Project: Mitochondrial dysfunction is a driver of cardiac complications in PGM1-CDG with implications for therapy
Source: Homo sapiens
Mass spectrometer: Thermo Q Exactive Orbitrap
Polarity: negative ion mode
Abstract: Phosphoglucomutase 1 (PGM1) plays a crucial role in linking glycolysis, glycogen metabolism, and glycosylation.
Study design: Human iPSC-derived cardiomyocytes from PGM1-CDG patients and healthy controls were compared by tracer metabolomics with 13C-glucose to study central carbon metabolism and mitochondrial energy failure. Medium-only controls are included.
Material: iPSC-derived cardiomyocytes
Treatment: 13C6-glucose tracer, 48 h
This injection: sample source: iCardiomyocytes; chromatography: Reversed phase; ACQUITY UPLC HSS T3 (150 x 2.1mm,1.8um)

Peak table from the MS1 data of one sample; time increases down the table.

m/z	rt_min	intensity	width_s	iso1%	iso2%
275.136	1.55	6.5e5	3	-	-
274.140	1.55	5.7e5	3	-	-
164.039	1.56	8.6e5	3	-	-
156.078	1.56	7.2e5	3	-	-
499.218	1.56	6.3e5	4	-	-
413.170	1.57	9.4e5	3	-	-
268.010	1.57	6.0e5	23	-	-
114.056	1.57	1.2e7	2	-	-
212.075	1.57	1.2e7	36	-	-
116.929	1.57	9.5e6	9	-	-
130.062	1.57	1.7e6	3	-	-
249.978	1.57	9.3e5	10	-	-
250.984	1.57	5.0e5	20	-	-
120.012	1.58	8.6e5	3	-	-
300.075	1.58	5.5e5	3	-	-
294.119	1.60	6.1e6	3	11	5
300.139	1.60	3.0e6	3	6	-
196.059	1.60	1.2e6	3	-	-
117.066	1.60	9.4e5	3	-	-
118.069	1.60	6.6e5	3	-	-
291.015	1.60	5.7e5	3	-	-
151.061	1.60	4.9e5	3	-	-
282.107	1.60	4.8e5	3	-	-
220.119	1.61	6.2e5	10	-	-
215.033	1.63	8.0e5	12	-	-
115.921	1.66	9.3e6	6	-	-
224.070	1.66	2.2e6	8	5	6
262.115	1.66	1.0e6	8	-	-
286.105	1.66	5.6e5	9	-	-
221.060	1.67	1.1e7	8	26	14
311.109	1.67	6.3e6	7	12	-
254.088	1.67	4.9e6	9	11	-
239.016	1.67	2.9e6	8	6	10
260.108	1.67	2.7e6	9	10	-
256.095	1.67	2.0e6	8	14	-
290.118	1.67	1.1e6	9	-	-
215.052	1.67	7.4e5	7	-	-
391.158	1.67	6.6e5	6	-	-
306.166	1.67	6.4e5	6	-	-
480.102	1.67	5.0e5	6	-	-
113.036	1.68	6.1e6	5	6	-
310.114	1.68	3.9e6	6	-	-
317.129	1.68	3.5e6	7	5	-
291.130	1.68	2.7e6	6	13	17
326.128	1.68	2.2e6	7	-	-
402.164	1.68	2.1e6	6	16	-
284.098	1.68	2.0e6	9	-	-
405.174	1.68	1.8e6	6	12	-
277.115	1.68	1.7e6	6	12	-
285.101	1.68	1.1e6	9	-	-
388.148	1.68	9.8e5	6	-	-
287.108	1.68	8.9e5	9	-	-
276.130	1.68	5.6e5	7	-	-
328.134	1.68	5.0e5	7	-	-
74.025	1.69	4.4e6	9	-	-
133.053	1.69	7.7e5	8	-	-
244.987	1.69	5.3e5	9	-	-
286.080	1.69	5.1e5	11	-	-
300.129	1.70	2.1e6	6	-	-
200.997	1.70	5.2e5	7	-	-
130.944	1.71	1.4e7	4	1	-
117.929	1.72	2.4e6	14	-	-
182.987	1.72	5.0e5	7	-	-
116.072	1.73	1.1e7	7	-	-
100.934	1.73	7.9e6	6	-	-
116.921	1.73	4.1e6	6	7	14
99.926	1.73	2.7e6	8	-	-
158.939	1.73	2.1e6	30	-	-
113.926	1.73	1.9e6	6	-	-
101.934	1.73	8.7e5	6	-	-
296.134	1.73	8.3e5	7	15	-
128.950	1.73	7.3e5	6	-	-
132.923	1.74	4.4e6	6	-	-
131.944	1.74	1.6e6	7	7	-
243.062	1.74	7.2e5	6	-	-
133.924	1.74	5.3e5	6	-	-
116.072	1.75	1.2e7	2	-	-
117.919	1.75	1.0e6	6	-	-
174.934	1.75	5.0e5	17	-	-
130.944	1.76	1.5e7	5	-	-
158.119	1.76	2.7e6	14	9	-
122.025	1.77	2.3e6	135	-	-
119.035	1.78	4.6e6	59	-	-
121.029	1.78	2.8e6	163	-	-
151.026	1.78	1.3e6	5	8	-
117.075	1.78	6.5e5	12	-	-
134.047	1.78	6.0e5	18	-	-
99.009	1.78	5.4e5	44	-	-
135.031	1.78	5.0e5	8	-	-
160.935	1.79	1.7e6	12	-	-
159.939	1.79	6.0e5	13	-	-
115.921	1.81	1.7e7	7	-	-
140.012	1.81	6.9e6	6	-	-
116.072	1.84	8.3e6	8	-	-
141.017	1.85	1.0e7	3	-	-
141.017	1.89	1.2e7	22	4	-
180.067	1.89	6.0e6	8	-	-
156.991	1.89	1.9e6	35	5	8
293.031	1.89	5.2e5	10	-	-
119.035	1.90	4.3e6	10	-	-
